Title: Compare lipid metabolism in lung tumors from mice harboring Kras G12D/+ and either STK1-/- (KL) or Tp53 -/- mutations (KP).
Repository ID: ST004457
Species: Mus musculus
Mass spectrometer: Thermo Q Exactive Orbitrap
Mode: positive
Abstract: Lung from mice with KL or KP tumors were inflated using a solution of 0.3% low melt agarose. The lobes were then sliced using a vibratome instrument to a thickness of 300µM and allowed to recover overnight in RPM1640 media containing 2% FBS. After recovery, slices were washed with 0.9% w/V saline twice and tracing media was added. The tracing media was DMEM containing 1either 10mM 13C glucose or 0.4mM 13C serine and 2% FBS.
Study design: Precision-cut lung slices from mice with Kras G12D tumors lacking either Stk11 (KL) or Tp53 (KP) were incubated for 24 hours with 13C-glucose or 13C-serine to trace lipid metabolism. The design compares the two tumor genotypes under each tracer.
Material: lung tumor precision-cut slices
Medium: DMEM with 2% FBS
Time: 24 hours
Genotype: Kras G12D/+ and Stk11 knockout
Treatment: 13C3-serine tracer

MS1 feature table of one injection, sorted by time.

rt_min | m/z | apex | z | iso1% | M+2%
10.64 | 708.553 | 1.0e6 | - | - | -
10.65 | 1396.985 | 2.6e6 | 1 | 81 | 35
10.65 | 780.550 | 2.3e6 | 1 | 46 | -
10.65 | 625.422 | 1.2e6 | 1 | 46 | -
10.65 | 691.537 | 8.4e5 | - | - | -
10.65 | 510.487 | 8.4e5 | - | - | -
10.66 | 786.516 | 2.8e6 | - | - | -
10.66 | 1621.054 | 2.3e6 | 1 | 111 | 60
10.66 | 592.470 | 8.0e5 | 1 | 35 | -
10.67 | 587.503 | 1.9e6 | 1 | 37 | -
10.67 | 904.571 | 9.6e5 | - | - | -
10.67 | 800.543 | 9.3e5 | - | - | -
10.67 | 821.532 | 7.4e6 | 1 | 44 | -
10.67 | 678.496 | 4.0e6 | - | - | -
10.67 | 1556.027 | 2.8e6 | 1 | 113 | 56
10.67 | 1783.086 | 1.3e6 | 1 | 117 | 53
10.67 | 776.542 | 1.1e6 | 1 | 49 | -
10.67 | 945.773 | 8.2e5 | - | - | -
10.67 | 1573.053 | 7.7e5 | 1 | 84 | -
10.68 | 608.464 | 6.3e6 | 1 | 28 | -
10.68 | 779.522 | 4.7e6 | 1 | 47 | 24
10.68 | 1766.058 | 3.7e6 | 1 | 114 | 57
10.68 | 905.514 | 2.9e6 | 1 | 51 | 18
10.68 | 1760.088 | 1.2e6 | - | - | -
10.68 | 972.792 | 1.2e6 | - | - | -
10.68 | 1597.052 | 8.7e5 | - | - | -
10.69 | 822.564 | 3.7e6 | 1 | 57 | -
10.69 | 1580.026 | 3.6e6 | 1 | 99 | -
10.69 | 626.511 | 3.5e6 | - | - | -
10.69 | 814.559 | 2.8e6 | 1 | 39 | -
10.69 | 930.790 | 1.5e6 | - | - | -
10.69 | 1735.086 | 1.5e6 | 1 | 105 | 62
10.69 | 850.251 | 9.0e5 | 1 | 86 | -
10.69 | 603.292 | 8.1e5 | - | - | -
10.69 | 715.921 | 7.5e5 | - | - | -
10.70 | 555.292 | 2.1e6 | 1 | 33 | -
10.70 | 583.508 | 1.4e6 | - | - | -
10.70 | 679.499 | 8.2e5 | - | - | -
10.71 | 737.509 | 7.5e6 | - | - | -
10.71 | 750.506 | 6.5e6 | 1 | 46 | 13
10.71 | 755.521 | 5.9e6 | 1 | 50 | 15
10.71 | 1718.059 | 5.5e6 | 1 | 96 | 43
10.71 | 1742.059 | 4.7e6 | 1 | 107 | 60
10.71 | 773.532 | 4.4e6 | 1 | 39 | 14
10.71 | 1694.059 | 3.2e6 | 1 | 92 | 48
10.71 | 790.560 | 3.1e6 | 1 | 57 | -
10.71 | 1430.836 | 2.9e6 | 1 | 69 | 39
10.71 | 1759.085 | 1.3e6 | - | - | -
10.71 | 782.569 | 1.3e6 | 1 | 51 | -
10.71 | 798.535 | 1.2e6 | 1 | 36 | -
10.72 | 746.532 | 5.6e6 | 1 | 38 | -
10.72 | 881.515 | 2.2e6 | 1 | 54 | -
10.72 | 888.575 | 1.8e6 | 1 | 71 | -
10.72 | 857.515 | 1.5e6 | 1 | 55 | -
10.72 | 843.537 | 1.4e6 | 1 | 58 | -
10.72 | 1670.057 | 1.1e6 | 1 | 110 | 90
10.72 | 871.548 | 1.1e6 | 1 | 53 | -
10.72 | 1184.770 | 1.1e6 | 1 | 88 | -
10.72 | 666.497 | 1.0e6 | - | - | -
10.72 | 699.543 | 1.0e6 | - | - | -
10.72 | 1711.085 | 8.5e5 | 1 | 75 | 64
10.72 | 1598.058 | 7.8e5 | - | - | -
10.73 | 862.541 | 2.4e6 | - | - | -
10.73 | 569.219 | 1.3e6 | - | - | -
10.74 | 688.490 | 3.9e6 | 1 | 46 | -
10.74 | 971.789 | 3.0e6 | - | - | -
10.74 | 1516.009 | 3.0e6 | 1 | 92 | -
10.74 | 853.539 | 2.2e6 | 1 | 52 | 18
10.74 | 1678.043 | 1.3e6 | 1 | 103 | 88
10.74 | 1533.032 | 8.2e5 | - | - | -
10.74 | 794.533 | 8.1e5 | - | - | -
10.74 | 811.522 | 8.5e6 | - | - | -
10.74 | 1468.011 | 3.5e6 | 1 | 70 | 36
10.74 | 726.527 | 2.7e6 | 1 | 44 | -
10.74 | 709.501 | 2.1e6 | 1 | 43 | -
10.74 | 1654.043 | 2.1e6 | 1 | 133 | -
10.74 | 770.532 | 1.6e6 | - | - | -
10.74 | 1647.068 | 1.4e6 | 1 | 86 | -
10.74 | 705.516 | 9.6e5 | - | - | -
10.74 | 856.775 | 7.9e5 | - | - | -
10.75 | 808.512 | 8.9e6 | 1 | 77 | -
10.75 | 1607.046 | 5.0e6 | - | - | -
10.75 | 1456.011 | 1.4e6 | 1 | 79 | 45
10.75 | 1498.018 | 1.4e6 | - | - | -
10.75 | 730.509 | 1.3e6 | - | - | -
10.75 | 864.575 | 7.8e5 | 1 | 38 | -
10.76 | 1590.026 | 4.3e6 | 1 | 94 | 58
10.76 | 1630.043 | 3.8e6 | 1 | 105 | -
10.76 | 817.498 | 2.7e6 | 1 | 67 | -
10.76 | 1582.038 | 2.7e6 | 1 | 114 | 86
10.76 | 634.480 | 2.4e6 | 1 | 41 | -
10.76 | 636.496 | 1.2e6 | - | - | -
10.77 | 926.575 | 7.4e6 | 1 | 53 | -
10.77 | 760.512 | 6.2e6 | 1 | 67 | -
10.77 | 787.522 | 6.0e6 | - | - | -
10.77 | 728.512 | 2.9e6 | - | - | -
10.77 | 1555.021 | 1.3e6 | - | - | -
10.77 | 1564.008 | 1.1e6 | 1 | 117 | -
10.77 | 1624.073 | 1.0e6 | - | - | -
10.77 | 1673.080 | 9.3e5 | - | - | -
10.77 | 665.432 | 7.6e5 | - | - | -
10.77 | 826.559 | 7.4e5 | 1 | 79 | -
10.78 | 1532.026 | 1.2e6 | - | - | -
10.79 | 1559.053 | 5.5e6 | 1 | 79 | 47
10.80 | 1511.054 | 9.0e6 | 1 | 91 | 41
10.80 | 1566.026 | 5.5e6 | 1 | 94 | 53
10.80 | 763.522 | 4.3e6 | - | - | -
10.80 | 1608.055 | 4.2e6 | 1 | 69 | -
10.80 | 647.422 | 2.6e6 | 1 | 44 | -
10.80 | 1474.019 | 2.5e6 | - | - | -
10.80 | 1451.024 | 1.3e6 | - | - | -
10.80 | 1625.081 | 9.0e5 | 1 | 81 | -
10.80 | 1674.086 | 9.0e5 | - | - | -
10.80 | 1510.034 | 8.7e5 | - | - | -
10.80 | 1682.070 | 7.6e5 | - | - | -
10.80 | 1476.026 | 7.6e5 | - | - | -
10.80 | 1535.053 | 5.5e6 | 1 | 87 | 41
10.80 | 512.467 | 5.1e6 | 1 | 47 | 12
10.80 | 909.548 | 3.6e6 | 1 | 69 | -
10.80 | 687.543 | 1.3e6 | - | - | -
10.80 | 1470.049 | 1.2e6 | - | - | -
10.80 | 1507.021 | 1.0e6 | - | - | -
10.80 | 785.473 | 9.4e5 | - | - | -
10.81 | 791.551 | 3.7e6 | - | - | -
10.81 | 1656.056 | 2.6e6 | 1 | 92 | 48
10.81 | 806.565 | 1.4e6 | 1 | 63 | -
10.81 | 711.495 | 1.3e6 | 1 | 35 | -
10.81 | 1244.755 | 8.3e5 | - | - | -
10.81 | 1611.067 | 7.5e5 | - | - | -
10.82 | 1449.017 | 3.8e6 | 1 | 90 | -
10.82 | 1473.016 | 2.5e6 | - | - | -
10.82 | 729.506 | 2.3e6 | - | - | -
10.82 | 1531.021 | 1.5e6 | - | - | -
10.82 | 1681.061 | 8.8e5 | - | - | -
10.82 | 705.505 | 8.0e5 | - | - | -
10.82 | 536.504 | 7.6e5 | - | - | -
10.83 | 1635.068 | 1.5e6 | - | - | -
10.83 | 1538.064 | 1.1e6 | - | - | -
10.83 | 1534.033 | 1.1e6 | - | - | -
10.83 | 753.506 | 1.0e6 | 1 | 58 | -
10.84 | 769.498 | 6.9e6 | 1 | 40 | -
10.84 | 880.581 | 2.8e6 | - | - | -
10.84 | 1649.083 | 1.8e6 | 1 | 93 | 50
10.84 | 723.517 | 1.7e6 | 1 | 38 | -
10.84 | 687.495 | 1.6e6 | 1 | 44 | -
10.84 | 801.551 | 1.6e6 | 1 | 55 | -
10.84 | 1610.064 | 1.4e6 | - | - | -
10.84 | 586.519 | 9.2e5 | 1 | 54 | -
10.84 | 515.277 | 7.4e5 | - | - | -
10.85 | 862.552 | 6.8e6 | 1 | 31 | -
10.85 | 1632.056 | 5.9e6 | 1 | 82 | 39
10.85 | 793.498 | 2.9e6 | 1 | 41 | -
10.86 | 907.530 | 1.4e6 | 1 | 40 | -
10.86 | 706.538 | 1.1e6 | 1 | 68 | -
10.86 | 785.543 | 9.2e5 | 1 | 40 | -
10.86 | 1770.089 | 7.8e5 | - | - | -
10.86 | 773.552 | 7.6e5 | - | - | -
10.87 | 812.527 | 1.7e6 | - | - | -
10.87 | 1540.007 | 1.5e6 | 1 | 115 | -
10.87 | 931.794 | 1.3e6 | - | - | -
10.87 | 910.580 | 1.3e6 | 1 | 52 | -
10.87 | 1354.974 | 1.2e6 | 1 | 66 | -
10.87 | 827.663 | 9.0e5 | - | - | -
10.87 | 725.558 | 8.5e5 | 1 | 73 | -
10.87 | 762.518 | 1.6e6 | - | - | -
10.87 | 1243.751 | 1.4e6 | - | - | -
10.87 | 844.615 | 9.8e5 | - | - | -
10.88 | 862.625 | 3.5e6 | 1 | 43 | 15
10.88 | 862.785 | 2.6e6 | 1 | 56 | 25
10.88 | 538.483 | 2.6e6 | 1 | 44 | -
10.88 | 613.595 | 1.4e6 | - | - | -
10.88 | 638.475 | 1.3e6 | - | - | -
10.89 | 896.768 | 9.0e6 | 1 | 60 | -
10.89 | 510.488 | 4.8e6 | - | - | -
10.89 | 950.817 | 3.8e6 | - | - | -
10.89 | 870.754 | 2.8e6 | 1 | 55 | 19
10.89 | 782.531 | 1.9e6 | 1 | 44 | -
10.89 | 512.504 | 1.3e6 | - | - | -
10.89 | 794.723 | 1.1e6 | - | - | -
10.89 | 758.532 | 9.8e5 | - | - | -
10.89 | 776.580 | 9.2e5 | - | - | -
10.89 | 826.595 | 8.4e5 | 1 | 59 | -
10.89 | 994.785 | 8.3e5 | 1 | 62 | -
10.90 | 920.770 | 7.3e6 | 1 | 61 | 23
10.90 | 821.532 | 4.8e6 | 1 | 52 | -
10.90 | 1244.785 | 3.7e6 | 1 | 91 | 40
10.90 | 887.789 | 8.1e5 | - | - | -
10.91 | 712.644 | 4.0e6 | 1 | 42 | 13
10.91 | 800.522 | 3.2e6 | 1 | 52 | 20
10.91 | 928.833 | 2.5e6 | 1 | 73 | 30
10.91 | 864.559 | 2.2e6 | 1 | 59 | -
10.91 | 1209.747 | 2.2e6 | 1 | 78 | 31
10.91 | 974.817 | 1.1e6 | 1 | 63 | -
10.91 | 905.756 | 7.7e5 | - | - | -
10.92 | 568.535 | 8.2e6 | 1 | 33 | 8
10.92 | 879.578 | 8.1e6 | - | - | -
10.92 | 752.543 | 6.0e6 | 1 | 67 | 24
10.92 | 796.548 | 5.1e6 | 1 | 32 | -
10.92 | 735.517 | 3.4e6 | 1 | 48 | -
10.92 | 1545.045 | 3.3e6 | 1 | 138 | 103
10.92 | 951.820 | 2.8e6 | 1 | 37 | -
10.92 | 819.515 | 2.6e6 | 1 | 46 | -
10.92 | 757.574 | 2.5e6 | 1 | 43 | -
10.92 | 566.418 | 2.3e6 | 1 | 41 | -
10.92 | 1024.677 | 2.2e6 | 1 | 75 | 24
10.92 | 1249.739 | 1.9e6 | 1 | 70 | 33
10.92 | 1522.049 | 1.7e6 | - | - | -
10.92 | 520.509 | 7.8e5 | - | - | -
10.93 | 634.480 | 9.7e6 | 1 | 39 | 10
10.93 | 731.521 | 4.7e6 | 1 | 40 | 12
10.93 | 1570.056 | 4.0e6 | 1 | 83 | 41
10.93 | 834.527 | 3.0e6 | - | - | -
10.93 | 612.592 | 3.0e6 | - | - | -
10.93 | 1594.056 | 1.7e6 | 1 | 90 | 60
10.93 | 1569.044 | 1.5e6 | - | - | -
10.93 | 511.491 | 1.5e6 | - | - | -
10.93 | 1508.039 | 7.8e5 | - | - | -
10.94 | 749.532 | 5.6e6 | 1 | 50 | 16
10.94 | 1659.076 | 1.1e6 | 1 | 58 | -
10.94 | 826.727 | 8.6e5 | - | - | -
10.94 | 811.533 | 7.4e6 | - | - | -
10.94 | 713.511 | 6.3e6 | - | - | -
10.94 | 714.505 | 5.3e6 | 1 | 46 | -
10.94 | 776.522 | 5.1e6 | 1 | 56 | -
10.94 | 898.777 | 1.6e6 | - | - | -
10.94 | 1587.083 | 1.0e6 | 1 | 87 | -
10.94 | 1585.063 | 9.5e5 | - | - | -
10.94 | 1563.083 | 8.9e5 | 1 | 85 | -
10.95 | 828.559 | 3.9e6 | 1 | 57 | 25
10.95 | 928.590 | 3.6e6 | 1 | 59 | -
10.95 | 914.575 | 1.9e6 | 1 | 54 | 23
10.95 | 1500.035 | 1.2e6 | 1 | 120 | -
10.95 | 824.580 | 1.1e6 | 1 | 66 | -
10.96 | 1475.032 | 6.7e6 | 1 | 93 | 36
10.96 | 705.553 | 2.2e6 | 1 | 46 | -
10.96 | 911.564 | 2.0e6 | 1 | 50 | -
10.96 | 1642.079 | 1.9e6 | 1 | 99 | 59
10.96 | 891.535 | 1.9e6 | - | - | -
10.96 | 1666.079 | 1.3e6 | 1 | 82 | 61
10.96 | 897.548 | 1.0e6 | 1 | 60 | -
10.97 | 810.528 | 5.1e6 | - | - | -
10.97 | 651.535 | 3.7e6 | 1 | 60 | -
10.97 | 637.519 | 2.0e6 | 1 | 56 | -
10.97 | 1738.101 | 1.2e6 | 1 | 114 | -
10.98 | 890.574 | 3.1e6 | 1 | 45 | -
10.98 | 866.573 | 1.2e6 | 1 | 53 | -
10.98 | 849.548 | 8.5e5 | - | - | -
10.99 | 613.519 | 5.7e6 | 1 | 38 | -
10.99 | 1425.016 | 4.0e6 | 1 | 79 | -
10.99 | 561.524 | 2.4e6 | - | - | -
10.99 | 873.547 | 2.2e6 | 1 | 58 | -
10.99 | 664.491 | 1.8e6 | 1 | 36 | -
10.99 | 1449.016 | 1.4e6 | - | - | -
10.99 | 1380.005 | 1.3e6 | 1 | 68 | -
10.99 | 1714.100 | 1.1e6 | 1 | 69 | -
10.99 | 1619.081 | 1.0e6 | - | - | -
10.99 | 892.539 | 9.0e5 | - | - | -
11.00 | 780.538 | 8.6e6 | - | - | -
11.00 | 862.580 | 3.5e6 | 1 | 59 | -
11.00 | 1548.060 | 3.1e6 | 1 | 43 | -
11.00 | 1406.022 | 1.9e6 | 1 | 85 | 45
11.00 | 1523.054 | 1.8e6 | 1 | 84 | 51
11.00 | 1534.039 | 9.1e5 | - | - | -
11.01 | 1592.063 | 3.2e6 | 1 | 97 | 67
11.01 | 821.553 | 2.4e6 | - | - | -
11.01 | 1353.999 | 1.0e6 | - | - | -
11.01 | 719.569 | 9.7e5 | - | - | -
11.01 | 716.462 | 7.4e5 | - | - | -
11.01 | 686.511 | 1.6e6 | 1 | 43 | -
11.01 | 867.536 | 1.2e6 | 1 | 51 | -
11.01 | 1431.031 | 8.4e5 | - | - | -
11.01 | 744.555 | 8.3e5 | - | - | -
11.01 | 1458.039 | 7.6e5 | - | - | -
11.02 | 1568.062 | 4.4e6 | 1 | 83 | -
11.02 | 1496.041 | 2.2e6 | 1 | 90 | -
11.03 | 745.498 | 5.6e6 | 1 | 46 | -
11.03 | 855.653 | 5.0e6 | 1 | 48 | 23
11.03 | 1470.025 | 1.6e6 | 1 | 129 | -
11.03 | 1352.996 | 1.3e6 | - | - | -
11.03 | 776.552 | 1.2e6 | - | - | -
11.03 | 825.647 | 9.0e5 | - | - | -
11.03 | 615.267 | 8.9e5 | - | - | -
11.04 | 1463.054 | 3.9e6 | 1 | 92 | 35
11.04 | 820.548 | 2.2e6 | - | - | -
11.05 | 1577.084 | 1.4e6 | - | - | -
11.05 | 1515.047 | 1.4e6 | 1 | 122 | 56
11.05 | 705.506 | 8.7e5 | - | - | -
11.05 | 1583.046 | 8.6e5 | - | - | -
11.06 | 696.474 | 1.6e6 | 1 | 55 | -
11.06 | 687.495 | 1.3e6 | - | - | -
11.06 | 1682.095 | 9.9e5 | 1 | 86 | -
11.07 | 748.548 | 8.4e6 | 1 | 44 | -
11.07 | 1560.058 | 7.9e6 | 1 | 85 | 47
11.07 | 1081.699 | 5.7e6 | 1 | 64 | 24
11.07 | 840.575 | 4.5e6 | 1 | 48 | -
11.07 | 739.526 | 3.9e6 | - | - | -
11.07 | 787.527 | 3.8e6 | 1 | 45 | -
11.07 | 736.511 | 3.1e6 | - | - | -
11.07 | 895.569 | 2.0e6 | - | - | -
11.07 | 1468.007 | 1.3e6 | 1 | 77 | -
11.07 | 826.559 | 1.1e6 | - | - | -
11.07 | 1439.032 | 9.8e5 | 1 | 69 | -
11.07 | 731.532 | 9.4e5 | - | - | -
11.07 | 931.795 | 7.9e5 | - | - | -
11.07 | 662.511 | 7.8e5 | - | - | -
11.07 | 785.532 | 7.6e5 | - | - | -
11.08 | 805.537 | 4.5e6 | 1 | 70 | -
11.08 | 636.459 | 4.3e6 | 1 | 34 | -
11.08 | 775.548 | 2.9e6 | - | - | -
11.08 | 512.504 | 2.4e6 | 1 | 37 | -
11.08 | 802.559 | 2.2e6 | 1 | 50 | -
11.08 | 1424.069 | 2.1e6 | 1 | 61 | 47
11.08 | 1674.089 | 1.0e6 | 1 | 130 | -
11.08 | 1611.077 | 8.6e5 | - | - | -
11.08 | 589.518 | 6.5e6 | 1 | 46 | -
11.08 | 772.548 | 4.3e6 | 1 | 54 | -
11.08 | 823.548 | 3.6e6 | 1 | 43 | -
11.08 | 778.558 | 3.5e6 | 1 | 42 | -
11.08 | 738.564 | 2.8e6 | 1 | 48 | -
11.08 | 786.528 | 2.4e6 | - | - | -
11.08 | 635.539 | 1.9e6 | 1 | 52 | -
11.08 | 732.553 | 1.5e6 | 1 | 52 | -
11.08 | 657.235 | 1.2e6 | - | - | -
11.08 | 794.533 | 1.1e6 | - | - | -
11.08 | 792.574 | 1.1e6 | - | - | -
11.08 | 639.535 | 1.0e6 | - | - | -
11.08 | 800.551 | 9.2e5 | - | - | -
11.08 | 649.402 | 8.8e5 | - | - | -
11.09 | 781.540 | 4.8e6 | 1 | 45 | 13
11.09 | 1065.704 | 4.7e6 | 1 | 66 | 24
11.09 | 757.537 | 3.4e6 | 1 | 47 | -
11.09 | 798.564 | 2.2e6 | 1 | 45 | -
11.09 | 1595.082 | 2.0e6 | - | - | -
11.09 | 776.579 | 1.5e6 | - | - | -
11.09 | 761.532 | 1.5e6 | - | - | -
11.09 | 1485.042 | 1.1e6 | 1 | 71 | 52
11.09 | 1379.060 | 1.1e6 | 1 | 89 | -
11.09 | 769.548 | 1.1e6 | 1 | 55 | -
11.09 | 862.624 | 9.6e5 | - | - | -
11.09 | 842.582 | 8.1e5 | - | - | -
11.09 | 930.839 | 7.5e5 | - | - | -
11.10 | 1472.042 | 9.5e6 | 1 | 93 | 45
11.10 | 802.538 | 5.0e6 | 1 | 50 | -
11.10 | 717.525 | 4.1e6 | 1 | 24 | -
11.10 | 888.594 | 2.2e6 | 1 | 75 | -
11.10 | 1489.070 | 2.1e6 | 1 | 73 | 32
11.10 | 790.538 | 1.1e6 | - | - | -
11.11 | 1586.074 | 4.4e6 | 1 | 81 | 36
11.11 | 1033.734 | 3.5e6 | 1 | 55 | 22
11.11 | 709.609 | 1.6e6 | - | - | -
11.11 | 737.516 | 1.5e6 | - | - | -
11.11 | 518.493 | 1.1e6 | - | - | -
11.11 | 896.572 | 1.0e6 | - | - | -
11.11 | 1622.101 | 9.8e5 | - | - | -
11.11 | 1610.072 | 9.1e5 | - | - | -
11.12 | 1450.085 | 4.7e6 | 1 | 80 | 39
11.12 | 1620.093 | 2.5e6 | - | - | -
11.12 | 770.532 | 1.5e6 | 1 | 42 | -
11.12 | 1619.082 | 9.5e5 | - | - | -
11.12 | 952.826 | 7.6e5 | - | - | -
11.13 | 1229.772 | 3.8e6 | 1 | 63 | 29
11.13 | 1006.667 | 1.1e6 | - | - | -
11.13 | 826.727 | 8.6e5 | - | - | -
11.13 | 715.509 | 8.4e5 | - | - | -
11.14 | 1024.677 | 7.7e6 | 1 | 46 | 21
11.14 | 1515.085 | 7.4e6 | 1 | 76 | 38
11.14 | 659.512 | 2.1e6 | 1 | 37 | -
11.14 | 1520.039 | 1.9e6 | - | - | -
11.15 | 1382.021 | 4.0e6 | 1 | 87 | 55
11.15 | 1621.098 | 1.4e6 | - | - | -
11.15 | 1630.118 | 7.8e5 | - | - | -
11.15 | 679.448 | 2.8e6 | 1 | 50 | -
11.15 | 1405.074 | 1.9e6 | 1 | 78 | -
11.15 | 731.520 | 1.3e6 | - | - | -
11.16 | 771.514 | 5.9e6 | 1 | 55 | -
11.16 | 769.568 | 5.3e6 | 1 | 19 | -
11.16 | 1511.053 | 4.1e6 | 1 | 83 | 47
11.16 | 752.541 | 3.0e6 | - | - | -
11.16 | 1612.089 | 2.9e6 | 1 | 91 | 42
11.16 | 1412.050 | 1.4e6 | - | - | -
11.17 | 897.621 | 1.4e6 | - | - | -
11.18 | 726.504 | 7.7e6 | - | - | -
11.18 | 721.585 | 3.3e6 | 1 | 47 | -
11.18 | 708.552 | 2.9e6 | 1 | 52 | -
11.18 | 1514.063 | 1.7e6 | - | - | -
11.18 | 1466.048 | 9.5e5 | - | - | -
11.19 | 677.559 | 8.1e6 | 1 | 60 | 52
11.19 | 1660.090 | 4.7e6 | 1 | 97 | 59
11.19 | 1677.115 | 1.4e6 | 1 | 70 | 71
11.19 | 1653.113 | 1.4e6 | 1 | 88 | -
11.19 | 1459.057 | 1.1e6 | - | - | -
11.19 | 886.551 | 7.8e5 | - | - | -
11.20 | 807.556 | 2.2e6 | - | - | -
11.20 | 1615.080 | 2.1e6 | 1 | 95 | -
11.20 | 1568.083 | 1.2e6 | - | - | -
11.20 | 1441.046 | 1.0e6 | - | - | -
11.20 | 698.557 | 9.5e5 | - | - | -
11.20 | 1405.027 | 8.6e5 | - | - | -
11.21 | 774.564 | 5.8e6 | 1 | 38 | -
11.21 | 1636.089 | 5.7e6 | 1 | 85 | 56
